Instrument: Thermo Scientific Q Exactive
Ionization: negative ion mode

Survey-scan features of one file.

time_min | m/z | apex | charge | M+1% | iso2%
7.48 | 519.075 | 3.6e4 | - | - | -
7.49 | 168.028 | 2.9e5 | - | - | -
7.49 | 159.030 | 3.5e4 | - | - | -
7.50 | 497.093 | 3.3e4 | - | - | -
7.51 | 140.963 | 3.3e5 | 1 | 5 | -
7.52 | 243.010 | 8.0e4 | 1 | 18 | -
7.52 | 304.115 | 3.6e4 | - | - | -
7.53 | 133.033 | 3.6e4 | - | - | -
7.55 | 122.033 | 1.9e5 | - | - | -
7.55 | 136.023 | 3.4e4 | - | - | -
7.56 | 156.998 | 6.4e4 | - | - | -
7.56 | 181.135 | 4.7e4 | - | - | -
7.57 | 132.966 | 3.0e5 | - | - | -
7.57 | 133.064 | 2.4e5 | - | - | -
7.58 | 132.965 | 3.4e5 | - | - | -
7.58 | 305.904 | 7.0e4 | - | - | -
7.58 | 281.249 | 4.0e4 | - | - | -
7.59 | 410.062 | 8.9e4 | - | - | -
7.59 | 679.106 | 4.5e4 | - | - | -
7.59 | 413.170 | 4.5e4 | - | - | -
7.59 | 288.066 | 3.6e4 | - | - | -
7.59 | 330.054 | 3.3e4 | - | - | -
7.60 | 136.024 | 5.2e4 | - | - | -
7.61 | 304.061 | 7.3e4 | - | - | -
7.62 | 141.071 | 3.5e5 | - | - | -
7.62 | 350.040 | 1.6e5 | - | - | -
7.62 | 321.087 | 1.3e5 | - | - | -
7.62 | 236.988 | 1.0e5 | - | - | -
7.62 | 159.011 | 6.0e4 | - | - | -
7.62 | 307.074 | 6.0e4 | - | - | -
7.62 | 372.022 | 5.2e4 | - | - | -
7.62 | 635.142 | 4.9e4 | - | - | -
7.62 | 613.160 | 3.4e4 | - | - | -
7.63 | 272.089 | 1.7e5 | 1 | 11 | -
7.63 | 72.993 | 1.5e5 | - | - | -
7.63 | 432.043 | 6.4e4 | - | - | -
7.63 | 344.032 | 3.6e4 | - | - | -
7.64 | 71.014 | 2.6e5 | - | - | -
7.64 | 217.992 | 4.1e4 | - | - | -
7.65 | 279.035 | 9.1e4 | - | - | -
7.65 | 657.124 | 5.0e4 | - | - | -
7.65 | 111.947 | 4.2e4 | - | - | -
7.65 | 125.950 | 3.5e4 | - | - | -
7.65 | 113.989 | 3.5e4 | - | - | -
7.66 | 95.952 | 9.9e4 | - | - | -
7.66 | 305.907 | 7.0e4 | - | - | -
7.66 | 105.961 | 4.8e4 | - | - | -
7.67 | 306.041 | 4.4e4 | - | - | -
7.68 | 132.965 | 3.4e5 | 1 | 5 | -
7.69 | 79.957 | 1.2e5 | - | - | -
7.69 | 100.004 | 7.4e4 | - | - | -
7.69 | 141.034 | 3.0e4 | - | - | -
7.69 | 353.149 | 3.7e4 | - | - | -
7.73 | 141.071 | 3.3e5 | - | - | -
7.73 | 123.946 | 8.5e4 | - | - | -
7.73 | 306.249 | 4.5e4 | - | - | -
7.73 | 410.563 | 3.5e4 | - | - | -
7.75 | 247.971 | 5.9e4 | - | - | -
7.76 | 88.040 | 1.8e5 | - | - | -
7.77 | 140.964 | 2.6e5 | - | - | -
7.77 | 132.966 | 2.3e5 | - | - | -
7.77 | 133.033 | 7.4e4 | - | - | -
7.78 | 236.015 | 5.3e4 | - | - | -
7.78 | 123.989 | 3.9e4 | - | - | -
7.79 | 133.063 | 1.7e5 | - | - | -
7.81 | 267.066 | 3.0e4 | - | - | -
7.84 | 141.071 | 3.2e5 | - | - | -
7.86 | 132.965 | 1.6e5 | - | - | -
7.86 | 123.858 | 8.5e4 | - | - | -
7.86 | 83.001 | 4.6e4 | - | - | -
7.91 | 123.858 | 7.9e4 | - | - | -
7.95 | 160.061 | 1.8e5 | - | - | -
7.97 | 141.071 | 3.2e5 | - | - | -
7.97 | 312.172 | 3.0e4 | - | - | -
7.98 | 206.942 | 3.4e4 | - | - | -
7.98 | 217.108 | 3.3e4 | - | - | -
8.02 | 141.071 | 2.9e5 | - | - | -
8.02 | 394.135 | 3.4e4 | - | - | -
8.03 | 140.963 | 3.2e5 | - | - | -
8.04 | 157.871 | 7.5e4 | - | - | -
8.05 | 141.071 | 3.2e5 | - | - | -
8.05 | 305.161 | 3.0e4 | - | - | -
8.06 | 204.971 | 1.4e5 | - | - | -
8.08 | 125.854 | 6.1e4 | - | - | -
8.08 | 270.942 | 5.1e4 | - | - | -
8.09 | 125.946 | 5.9e4 | - | - | -
8.09 | 159.869 | 5.5e4 | - | - | -
8.09 | 162.960 | 4.3e4 | - | - | -
8.12 | 140.964 | 3.3e5 | - | - | -
8.12 | 141.071 | 2.9e5 | - | - | -
8.14 | 141.070 | 2.5e5 | - | - | -
8.15 | 219.563 | 5.7e4 | - | - | -
8.15 | 227.794 | 3.5e4 | - | - | -
8.16 | 606.074 | 2.0e5 | 1 | 21 | -
8.16 | 179.038 | 1.9e5 | - | - | -
8.16 | 302.534 | 8.3e4 | 2 | 24 | -
8.16 | 293.176 | 7.7e4 | - | - | -
8.16 | 228.932 | 3.6e4 | - | - | -
8.16 | 217.108 | 3.6e4 | - | - | -
8.19 | 383.052 | 6.8e4 | - | - | -
8.22 | 175.036 | 2.1e5 | - | - | -
8.22 | 123.858 | 8.9e4 | - | - | -
8.22 | 83.001 | 5.6e4 | - | - | -
8.23 | 125.854 | 7.0e4 | - | - | -
8.23 | 217.108 | 4.7e4 | - | - | -
8.24 | 277.129 | 7.7e4 | - | - | -
8.24 | 242.176 | 7.6e4 | - | - | -
8.25 | 223.798 | 2.2e5 | - | - | -
8.25 | 84.028 | 1.3e5 | - | - | -
8.25 | 225.796 | 1.3e5 | - | - | -
8.25 | 247.843 | 6.0e4 | - | - | -
8.25 | 228.799 | 3.5e4 | - | - | -
8.25 | 352.946 | 3.3e4 | - | - | -
8.26 | 221.800 | 2.4e5 | - | - | -
8.26 | 236.879 | 5.8e4 | - | - | -
8.26 | 335.171 | 3.4e4 | - | - | -
8.26 | 310.935 | 3.2e4 | - | - | -
8.27 | 275.114 | 3.6e4 | - | - | -
8.27 | 283.029 | 3.0e4 | - | - | -
8.28 | 154.062 | 3.0e5 | - | - | -
8.28 | 413.124 | 8.8e4 | - | - | -
8.28 | 123.858 | 8.3e4 | - | - | -
8.28 | 83.001 | 5.3e4 | - | - | -
8.28 | 178.815 | 3.7e4 | - | - | -
8.29 | 224.803 | 2.2e5 | - | - | -
8.29 | 206.058 | 6.4e4 | - | - | -
8.29 | 245.845 | 6.2e4 | - | - | -
8.29 | 156.912 | 3.1e4 | - | - | -
8.29 | 345.016 | 3.1e4 | - | - | -
8.29 | 176.817 | 3.1e4 | - | - | -
8.30 | 215.838 | 2.7e5 | - | - | -
8.30 | 403.556 | 7.7e4 | 2 | 34 | -
8.30 | 125.855 | 6.3e4 | - | - | -
8.31 | 180.924 | 1.5e5 | - | - | -
8.31 | 123.947 | 9.1e4 | - | - | -
8.31 | 304.115 | 8.7e4 | - | - | -
8.31 | 125.945 | 7.0e4 | - | - | -
8.31 | 83.049 | 5.7e4 | - | - | -
8.32 | 182.922 | 5.6e4 | - | - | -
8.33 | 335.065 | 5.3e4 | - | - | -
8.34 | 121.072 | 3.0e4 | - | - | -
8.35 | 136.862 | 7.7e4 | - | - | -
8.36 | 148.950 | 3.4e4 | - | - | -
8.37 | 140.963 | 3.6e5 | - | - | -
8.38 | 226.801 | 1.1e5 | - | - | -
8.38 | 105.955 | 1.1e5 | - | - | -
8.39 | 136.863 | 2.3e5 | - | - | -
8.39 | 217.108 | 4.4e4 | - | - | -
8.39 | 202.029 | 4.4e4 | - | - | -
8.39 | 322.941 | 3.3e4 | - | - | -
8.40 | 134.866 | 2.3e5 | - | - | -
8.40 | 178.963 | 1.7e5 | - | - | -
8.40 | 216.909 | 1.2e5 | - | - | -
8.40 | 282.948 | 9.3e4 | - | - | -
8.40 | 260.873 | 8.5e4 | - | - | -
8.40 | 118.942 | 6.8e4 | - | - | -
8.40 | 138.860 | 4.2e4 | - | - | -
8.41 | 141.071 | 3.1e5 | - | - | -
8.41 | 200.945 | 2.6e5 | - | - | -
8.41 | 270.003 | 1.4e5 | - | - | -
8.41 | 194.928 | 6.3e4 | - | - | -
8.41 | 238.891 | 5.7e4 | - | - | -
8.41 | 97.960 | 5.5e4 | - | - | -
8.41 | 240.938 | 3.7e4 | - | - | -
8.41 | 181.938 | 3.4e4 | - | - | -
8.41 | 159.887 | 3.2e4 | - | - | -
8.41 | 314.946 | 3.1e4 | - | - | -
8.42 | 299.006 | 8.8e4 | - | - | -
8.42 | 98.964 | 6.6e4 | - | - | -
8.42 | 238.877 | 5.0e4 | - | - | -
8.42 | 111.009 | 4.5e4 | - | - | -
8.42 | 276.931 | 3.7e4 | - | - | -
8.43 | 173.009 | 3.0e5 | 1 | 7 | -
8.43 | 103.957 | 2.2e5 | - | - | -
8.43 | 613.140 | 5.4e4 | - | - | -
8.44 | 141.070 | 3.3e5 | - | - | -
8.46 | 189.052 | 4.0e4 | - | - | -
8.47 | 203.023 | 8.6e4 | - | - | -
8.48 | 192.988 | 5.3e4 | - | - | -
8.48 | 120.987 | 3.0e4 | - | - | -
8.49 | 149.945 | 3.5e5 | - | - | -
8.49 | 140.963 | 3.5e5 | - | - | -
8.49 | 271.999 | 6.2e4 | - | - | -
8.51 | 587.030 | 3.7e4 | - | - | -
8.52 | 565.048 | 2.2e5 | - | - | -
8.53 | 106.041 | 1.2e5 | - | - | -
8.53 | 151.026 | 6.0e4 | - | - | -
8.53 | 164.035 | 4.6e4 | - | - | -
8.54 | 141.071 | 3.3e5 | - | - | -
8.57 | 140.963 | 3.3e5 | - | - | -
8.58 | 175.025 | 6.6e4 | - | - | -
8.59 | 383.052 | 1.5e5 | - | - | -
8.59 | 428.059 | 3.6e4 | - | - | -
8.59 | 120.020 | 3.2e4 | - | - | -
8.60 | 123.858 | 5.4e4 | - | - | -
8.60 | 125.855 | 4.1e4 | - | - | -
8.61 | 140.964 | 3.2e5 | - | - | -
8.61 | 219.562 | 7.3e4 | - | - | -
8.61 | 766.108 | 3.8e4 | - | - | -
8.62 | 302.534 | 9.5e4 | - | - | -
8.62 | 440.132 | 4.0e4 | - | - | -
8.62 | 383.548 | 3.3e4 | - | - | -
8.63 | 141.071 | 3.2e5 | - | - | -
8.63 | 179.038 | 1.9e5 | - | - | -
8.63 | 122.033 | 1.7e5 | - | - | -
8.63 | 174.016 | 5.7e4 | - | - | -
8.63 | 628.056 | 5.2e4 | - | - | -
8.71 | 217.072 | 5.5e4 | - | - | -
8.71 | 664.107 | 4.8e4 | - | - | -
8.72 | 163.040 | 3.0e4 | - | - | -
8.74 | 179.038 | 1.8e5 | - | - | -
8.74 | 540.053 | 1.5e5 | 1 | 17 | -
8.74 | 744.105 | 5.8e4 | - | - | -
8.74 | 92.025 | 5.5e4 | - | - | -
8.74 | 684.084 | 3.7e4 | - | - | -
8.74 | 164.021 | 3.2e4 | - | - | -
8.76 | 141.071 | 3.1e5 | - | - | -
8.79 | 140.963 | 3.0e5 | - | - | -
8.81 | 161.936 | 5.2e4 | - | - | -
8.81 | 182.922 | 3.0e4 | - | - | -
8.82 | 229.012 | 4.5e4 | - | - | -
8.82 | 83.001 | 4.0e4 | - | - | -
8.83 | 220.996 | 5.2e4 | - | - | -
8.83 | 236.953 | 3.3e4 | - | - | -
8.85 | 337.001 | 3.8e4 | - | - | -
8.85 | 141.921 | 3.2e4 | - | - | -
8.86 | 323.029 | 1.5e5 | 1 | 11 | -
8.86 | 97.931 | 4.1e4 | - | - | -
8.86 | 118.927 | 3.8e4 | - | - | -
8.87 | 140.963 | 3.1e5 | - | - | -
8.87 | 174.992 | 2.8e5 | - | - | -
8.87 | 159.939 | 1.9e5 | - | - | -
8.87 | 218.006 | 1.4e5 | - | - | -
8.87 | 300.049 | 3.1e4 | - | - | -
8.88 | 122.033 | 1.6e5 | - | - | -
8.88 | 613.140 | 8.3e4 | 1 | 21 | -
8.88 | 187.905 | 5.6e4 | - | - | -
8.88 | 256.996 | 4.6e4 | - | - | -
8.88 | 217.108 | 3.6e4 | - | - | -
8.88 | 142.925 | 3.4e4 | - | - | -
8.88 | 182.922 | 3.3e4 | - | - | -
8.89 | 156.945 | 3.5e4 | - | - | -
8.90 | 100.926 | 7.6e4 | - | - | -
8.93 | 141.071 | 2.7e5 | - | - | -
8.93 | 129.019 | 2.4e5 | 1 | 6 | -
8.93 | 132.982 | 5.2e4 | - | - | -
8.94 | 144.916 | 5.7e4 | - | - | -
8.95 | 587.030 | 9.3e4 | - | - | -
8.97 | 252.486 | 6.1e4 | - | - | -
8.98 | 141.071 | 2.2e5 | - | - | -
8.99 | 165.019 | 2.2e5 | - | - | -
9.00 | 122.033 | 1.5e5 | - | - | -
9.02 | 205.072 | 1.4e5 | - | - | -
9.02 | 203.056 | 6.6e4 | - | - | -
9.05 | 140.963 | 1.1e5 | - | - | -
9.07 | 161.046 | 2.5e5 | 1 | 6 | -
9.07 | 173.045 | 1.2e5 | - | - | -
9.07 | 184.098 | 6.0e4 | - | - | -
9.07 | 198.954 | 5.4e4 | - | - | -
9.08 | 140.964 | 2.0e5 | - | - | -
9.08 | 83.001 | 4.4e4 | - | - | -
9.08 | 156.997 | 4.0e4 | - | - | -
9.09 | 122.033 | 1.8e5 | 1 | 7 | -
9.09 | 297.107 | 5.2e4 | - | - | -
9.10 | 131.035 | 2.4e5 | 1 | 6 | -
9.10 | 96.976 | 1.6e5 | - | - | -
9.10 | 189.040 | 7.6e4 | - | - | -
9.10 | 304.061 | 5.7e4 | - | - | -
9.10 | 280.957 | 4.0e4 | - | - | -
9.11 | 140.963 | 2.0e5 | - | - | -
9.11 | 98.972 | 1.9e5 | - | - | -
9.11 | 191.056 | 9.8e4 | - | - | -
9.12 | 123.027 | 8.7e4 | - | - | -
9.12 | 410.563 | 5.1e4 | - | - | -
9.12 | 354.061 | 3.7e4 | - | - | -
9.14 | 177.040 | 7.3e4 | - | - | -
9.15 | 175.025 | 1.0e5 | - | - | -
9.16 | 205.035 | 9.2e4 | - | - | -
9.16 | 83.050 | 3.6e4 | - | - | -
9.18 | 76.970 | 4.2e4 | - | - | -
9.21 | 140.963 | 1.9e5 | - | - | -
9.21 | 95.980 | 3.8e4 | - | - | -
9.22 | 259.022 | 1.0e5 | - | - | -
9.22 | 169.985 | 5.6e4 | - | - | -
9.22 | 235.046 | 4.3e4 | - | - | -
9.22 | 188.957 | 3.3e4 | - | - | -
9.23 | 448.004 | 9.6e4 | - | - | -
9.24 | 168.043 | 3.9e4 | - | - | -
9.24 | 171.911 | 3.7e4 | - | - | -
9.27 | 141.070 | 2.0e5 | - | - | -
9.28 | 148.906 | 7.5e4 | - | - | -
9.28 | 164.021 | 5.5e4 | - | - | -
9.29 | 505.979 | 1.4e5 | - | - | -
9.29 | 252.988 | 5.2e4 | - | - | -
9.29 | 160.893 | 4.4e4 | - | - | -
9.29 | 159.894 | 4.2e4 | - | - | -
9.30 | 162.893 | 6.3e4 | - | - | -
9.30 | 240.871 | 4.4e4 | - | - | -
9.30 | 156.895 | 4.0e4 | - | - | -
9.31 | 179.038 | 2.0e5 | - | - | -
9.31 | 136.863 | 3.4e4 | - | - | -
9.33 | 141.071 | 1.8e5 | - | - | -
9.33 | 156.999 | 7.8e4 | - | - | -
9.33 | 282.958 | 4.5e4 | - | - | -
9.33 | 206.968 | 3.7e4 | - | - | -
9.34 | 260.976 | 5.7e4 | - | - | -
9.34 | 83.001 | 4.0e4 | - | - | -
9.34 | 195.906 | 3.5e4 | - | - | -
9.35 | 194.906 | 2.9e5 | - | - | -
9.35 | 140.964 | 1.9e5 | - | - | -
9.35 | 338.066 | 1.1e5 | - | - | -
9.35 | 173.009 | 9.4e4 | - | - | -
9.35 | 293.997 | 5.3e4 | - | - | -
9.35 | 298.932 | 4.9e4 | - | - | -
9.35 | 161.914 | 3.8e4 | - | - | -
9.36 | 294.993 | 2.5e5 | - | - | -
9.36 | 289.010 | 1.9e5 | - | - | -
9.36 | 217.016 | 8.6e4 | - | - | -
9.36 | 337.040 | 8.2e4 | - | - | -
9.36 | 288.959 | 4.3e4 | - | - | -
9.36 | 322.045 | 4.2e4 | - | - | -
9.36 | 163.025 | 3.8e4 | - | - | -
9.36 | 289.512 | 3.2e4 | - | - | -
9.37 | 196.976 | 3.3e5 | - | - | -
9.37 | 274.872 | 3.5e4 | - | - | -
9.38 | 152.986 | 7.0e4 | - | - | -
9.38 | 161.009 | 3.8e4 | - | - | -
9.38 | 352.968 | 3.5e4 | - | - | -
9.38 | 118.927 | 3.2e4 | - | - | -
9.39 | 187.996 | 1.9e5 | - | - | -
9.39 | 282.953 | 1.2e5 | - | - | -
9.39 | 410.563 | 1.0e5 | 2 | 44 | -
9.39 | 174.988 | 9.7e4 | - | - | -
9.39 | 264.942 | 7.4e4 | - | - | -
9.39 | 264.952 | 4.7e4 | - | - | -
9.39 | 212.978 | 4.6e4 | - | - | -
9.39 | 287.921 | 4.2e4 | - | - | -
9.39 | 198.017 | 3.4e4 | - | - | -
9.39 | 267.900 | 3.3e4 | - | - | -
9.40 | 78.982 | 3.2e5 | - | - | -
9.40 | 282.962 | 2.3e5 | - | - | -
9.40 | 296.982 | 1.5e5 | - | - | -
9.40 | 523.999 | 6.4e4 | - | - | -
9.40 | 291.040 | 4.0e4 | - | - | -
9.40 | 496.108 | 3.3e4 | - | - | -
9.40 | 432.558 | 3.0e4 | - | - | -
9.41 | 176.926 | 1.8e5 | - | - | -
9.41 | 289.033 | 1.0e5 | 1 | 27 | -
9.41 | 295.986 | 4.9e4 | - | - | -
9.41 | 219.012 | 3.9e4 | - | - | -
9.41 | 189.004 | 3.5e4 | - | - | -
9.42 | 114.934 | 7.9e4 | - | - | -
9.42 | 380.940 | 6.5e4 | - | - | -
9.42 | 210.992 | 5.3e4 | - | - | -
9.42 | 280.910 | 4.0e4 | - | - | -
9.43 | 186.965 | 7.6e4 | - | - | -
9.43 | 185.989 | 6.4e4 | - | - | -
9.43 | 225.004 | 3.5e4 | - | - | -
9.44 | 195.033 | 1.7e5 | - | - | -
9.44 | 79.963 | 6.0e4 | - | - | -
9.44 | 290.948 | 5.2e4 | - | - | -
9.45 | 196.951 | 2.8e5 | - | - | -
9.45 | 194.859 | 1.8e5 | - | - | -
9.45 | 140.963 | 1.4e5 | - | - | -
9.45 | 202.932 | 9.3e4 | - | - | -
9.45 | 138.980 | 6.8e4 | - | - | -
9.45 | 174.934 | 6.2e4 | - | - | -
9.45 | 362.051 | 4.8e4 | - | - | -
9.45 | 300.909 | 4.2e4 | - | - | -
9.45 | 157.006 | 3.9e4 | - | - | -
9.45 | 706.812 | 3.6e4 | - | - | -
9.45 | 356.999 | 3.0e4 | - | - | -
9.46 | 412.882 | 3.6e5 | - | - | -
9.46 | 97.974 | 1.9e5 | - | - | -
9.46 | 136.892 | 8.8e4 | - | - | -
9.46 | 414.846 | 7.4e4 | - | - | -
9.46 | 118.927 | 4.9e4 | - | - | -
9.46 | 226.830 | 4.2e4 | - | - | -
9.46 | 500.971 | 4.2e4 | - | - | -
9.46 | 330.879 | 3.7e4 | - | - | -
9.46 | 684.830 | 3.7e4 | - | - | -
9.46 | 97.976 | 3.5e4 | - | - | -
9.47 | 294.872 | 1.3e5 | - | - | -
9.47 | 334.880 | 1.1e5 | - | - | -
9.47 | 115.921 | 6.5e4 | - | - | -
9.47 | 198.983 | 6.1e4 | - | - | -
9.47 | 220.943 | 4.9e4 | - | - | -
9.47 | 122.966 | 3.8e4 | - | - | -
9.47 | 630.817 | 3.6e4 | - | - | -
9.47 | 742.883 | 3.6e4 | - | - | -
9.47 | 118.999 | 3.0e4 | - | - | -
9.48 | 296.820 | 2.0e5 | 1 | 25 | -
9.48 | 140.977 | 1.8e5 | - | - | -
9.48 | 586.854 | 1.3e5 | - | - | -
9.49 | 488.877 | 3.1e5 | - | - | -
9.49 | 117.929 | 2.2e5 | - | - | -
9.49 | 398.886 | 1.2e5 | - | - | -
9.49 | 179.884 | 1.1e5 | - | - | -
9.49 | 496.863 | 1.0e5 | - | - | -
9.49 | 608.836 | 8.5e4 | - | - | -
